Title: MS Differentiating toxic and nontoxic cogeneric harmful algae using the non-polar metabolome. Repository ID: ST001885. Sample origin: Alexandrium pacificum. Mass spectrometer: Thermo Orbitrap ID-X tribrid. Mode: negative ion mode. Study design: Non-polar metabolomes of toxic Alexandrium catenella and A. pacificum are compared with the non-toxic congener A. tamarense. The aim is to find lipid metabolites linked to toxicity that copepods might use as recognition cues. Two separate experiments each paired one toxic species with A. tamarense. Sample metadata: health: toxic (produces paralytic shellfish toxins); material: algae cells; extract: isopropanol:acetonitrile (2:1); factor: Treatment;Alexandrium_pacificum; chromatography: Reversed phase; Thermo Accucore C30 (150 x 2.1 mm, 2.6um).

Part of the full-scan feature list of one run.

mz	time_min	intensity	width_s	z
609.328	0.99	8.0e5	13	-
479.266	0.99	7.8e5	10	-
249.153	0.99	7.5e5	2	-
537.308	0.99	7.4e5	19	-
530.306	0.99	7.2e5	14	-
689.375	0.99	6.2e5	9	-
602.326	0.99	6.2e5	3	-
639.302	0.99	5.6e5	5	-
713.339	0.99	5.1e5	2	-
569.296	0.99	1.7e6	17	-
539.288	0.99	1.6e6	17	-
597.328	0.99	1.4e6	19	-
414.258	0.99	1.4e6	17	-
553.303	0.99	1.3e6	17	-
409.223	0.99	1.3e6	15	-
643.333	0.99	1.2e6	18	-
531.319	0.99	1.1e6	14	-
657.385	0.99	1.1e6	15	-
715.391	0.99	1.0e6	10	-
537.272	0.99	8.6e5	6	-
451.234	0.99	8.1e5	7	-
697.380	0.99	8.0e5	19	-
673.380	0.99	7.9e5	16	-
729.370	0.99	7.9e5	15	-
489.308	0.99	7.2e5	14	-
687.396	0.99	6.6e5	15	-
623.307	0.99	5.1e5	7	-
583.312	1.00	1.7e6	17	-
495.261	1.00	1.4e6	14	-
631.333	1.00	1.4e6	15	-
629.354	1.00	1.3e6	17	-
641.354	1.00	1.2e6	24	-
687.360	1.00	1.1e6	15	-
526.340	1.00	1.1e6	7	-
683.365	1.00	9.3e5	17	-
337.202	1.00	7.5e5	12	-
565.301	1.00	6.2e5	11	-
633.349	1.00	5.7e5	4	-
741.443	1.00	5.6e5	23	-
407.175	1.00	5.6e5	9	-
569.333	1.01	1.8e6	26	-
213.056	1.01	1.3e6	3	-
655.370	1.01	1.2e6	21	-
601.359	1.01	1.0e6	31	-
625.323	1.01	9.5e5	11	-
493.282	1.01	6.7e5	18	-
727.428	1.01	5.1e5	29	-
501.308	1.02	1.4e6	27	-
314.206	1.02	1.3e6	9	-
587.343	1.02	1.1e6	21	-
671.365	1.02	1.0e6	18	-
595.348	1.02	8.6e5	34	-
572.315	1.02	8.4e5	9	-
713.375	1.02	7.7e5	9	-
669.386	1.02	7.7e5	29	-
475.247	1.02	7.6e5	13	-
542.307	1.02	7.5e5	13	-
454.253	1.02	6.2e5	7	-
579.317	1.02	5.8e5	10	-
693.458	1.02	4.8e5	6	-
393.205	1.02	4.5e5	6	-
525.308	1.03	1.8e6	24	1
599.343	1.03	1.6e6	20	1
456.269	1.03	9.7e5	14	-
473.313	1.03	8.9e5	28	-
667.370	1.03	7.3e5	15	-
549.285	1.03	6.9e5	3	-
614.362	1.03	6.4e5	4	-
755.459	1.03	5.3e5	4	-
563.262	1.03	4.6e5	3	-
401.255	1.04	1.8e6	20	-
391.180	1.04	1.8e6	13	-
359.244	1.04	1.3e6	14	-
573.328	1.04	1.3e6	19	-
643.370	1.04	1.1e6	19	-
437.255	1.04	1.1e6	21	-
459.297	1.04	1.1e6	18	-
423.239	1.04	1.1e6	16	-
433.237	1.04	8.5e5	12	-
440.274	1.04	8.1e5	14	-
551.288	1.04	7.5e5	10	-
416.274	1.04	6.7e5	24	-
488.295	1.04	6.7e5	11	-
725.376	1.04	6.3e5	6	-
547.269	1.04	6.2e5	6	-
481.282	1.05	1.6e6	21	-
509.277	1.05	1.1e6	16	-
653.354	1.05	8.7e5	15	-
514.311	1.05	8.6e5	15	-
426.258	1.05	8.5e5	10	-
419.221	1.05	8.5e5	18	-
639.375	1.05	8.4e5	31	-
512.296	1.05	7.9e5	12	-
351.217	1.05	7.7e5	10	-
558.336	1.05	6.5e5	18	-
374.226	1.05	6.0e5	3	-
651.338	1.05	4.7e5	12	-
407.184	1.05	4.6e5	2	-
685.380	1.06	9.9e5	18	-
659.401	1.06	5.9e5	7	-
444.305	1.06	4.8e5	29	-
451.271	1.07	9.1e5	22	-
598.331	1.07	6.2e5	14	-
227.165	1.08	1.1e6	7	-
386.263	1.08	1.1e6	15	-
556.320	1.08	8.2e5	9	-
683.401	1.08	8.1e5	30	-
287.223	1.08	7.0e5	9	-
629.390	1.08	6.4e5	45	-
559.348	1.08	5.9e5	15	-
316.221	1.08	4.9e5	4	-
575.343	1.08	4.6e5	5	-
531.355	1.08	4.6e5	10	-
574.295	1.08	4.4e5	3	-
295.192	1.09	1.5e6	11	-
567.317	1.09	1.3e6	18	1
454.290	1.09	6.9e5	21	-
743.423	1.09	5.5e5	3	-
516.327	1.09	5.5e5	16	-
531.274	1.09	4.5e5	7	-
642.357	1.09	4.3e5	8	-
661.344	1.09	4.2e5	5	-
715.427	1.09	4.1e5	25	-
563.299	1.09	3.8e5	6	-
557.333	1.10	1.4e6	30	-
293.176	1.10	6.7e5	11	-
1113.708	1.10	6.1e5	20	1
387.286	1.10	4.9e5	4	-
507.297	1.10	4.4e5	17	-
407.244	1.10	4.3e5	8	-
409.260	1.10	1.7e6	20	1
429.286	1.10	1.3e6	25	-
373.259	1.10	1.1e6	12	-
445.281	1.10	8.0e5	15	-
615.375	1.10	6.5e5	36	-
417.286	1.10	5.9e5	15	-
496.301	1.10	5.8e5	12	-
253.181	1.10	5.5e5	12	-
637.323	1.10	5.1e5	7	-
731.386	1.10	4.6e5	4	-
667.333	1.10	4.1e5	7	-
571.348	1.11	1.6e6	25	1
515.324	1.11	1.5e6	29	-
611.343	1.11	1.3e6	20	1
671.401	1.11	7.2e5	17	-
544.322	1.11	7.0e5	12	-
491.279	1.11	5.6e5	15	-
377.210	1.11	4.7e5	12	-
670.389	1.11	4.6e5	8	-
517.339	1.11	4.2e5	13	-
431.221	1.11	3.6e5	3	-
443.302	1.12	1.6e6	28	-
529.339	1.12	1.3e6	33	1
472.300	1.12	9.4e5	18	-
551.324	1.12	8.5e5	24	-
607.349	1.12	4.1e5	6	-
619.333	1.12	4.0e5	4	-
368.252	1.13	1.5e6	15	-
625.359	1.13	1.3e6	21	1
581.333	1.13	1.0e6	22	1
493.318	1.13	6.0e5	42	-
487.328	1.13	5.9e5	30	-
431.184	1.13	5.7e5	7	-
586.367	1.13	5.2e5	38	-
455.161	1.13	5.1e5	9	-
363.176	1.13	3.5e5	9	-
672.368	1.13	3.2e5	7	-
495.297	1.14	1.8e6	24	-
361.178	1.14	1.3e6	11	-
465.286	1.14	8.2e5	22	-
609.364	1.14	7.3e5	45	-
300.226	1.14	5.9e5	10	-
421.223	1.14	5.2e5	12	-
379.170	1.14	4.8e5	7	-
725.376	1.14	4.0e5	6	-
653.427	1.14	3.3e5	4	-
573.364	1.15	7.5e5	20	-
603.375	1.15	4.5e5	7	-
533.290	1.15	4.4e5	17	-
745.402	1.15	4.2e5	6	-
461.268	1.15	3.5e5	14	-
658.389	1.15	3.2e5	6	-
398.263	1.16	1.1e6	26	-
365.233	1.16	8.7e5	18	-
479.302	1.16	6.9e5	28	-
565.338	1.16	5.8e5	31	-
587.380	1.16	5.4e5	39	-
498.280	1.16	4.3e5	6	-
583.348	1.17	1.5e6	34	1
613.359	1.17	1.2e6	31	-
509.313	1.17	1.1e6	31	-
428.274	1.17	1.0e6	20	-
543.355	1.17	9.3e5	45	-
412.279	1.17	8.2e5	30	-
424.279	1.17	4.9e5	17	-
656.373	1.17	4.9e5	5	-
417.250	1.17	4.3e5	6	-
242.083	1.17	4.2e5	6	-
642.394	1.17	3.7e5	3	-
549.285	1.17	3.7e5	6	-
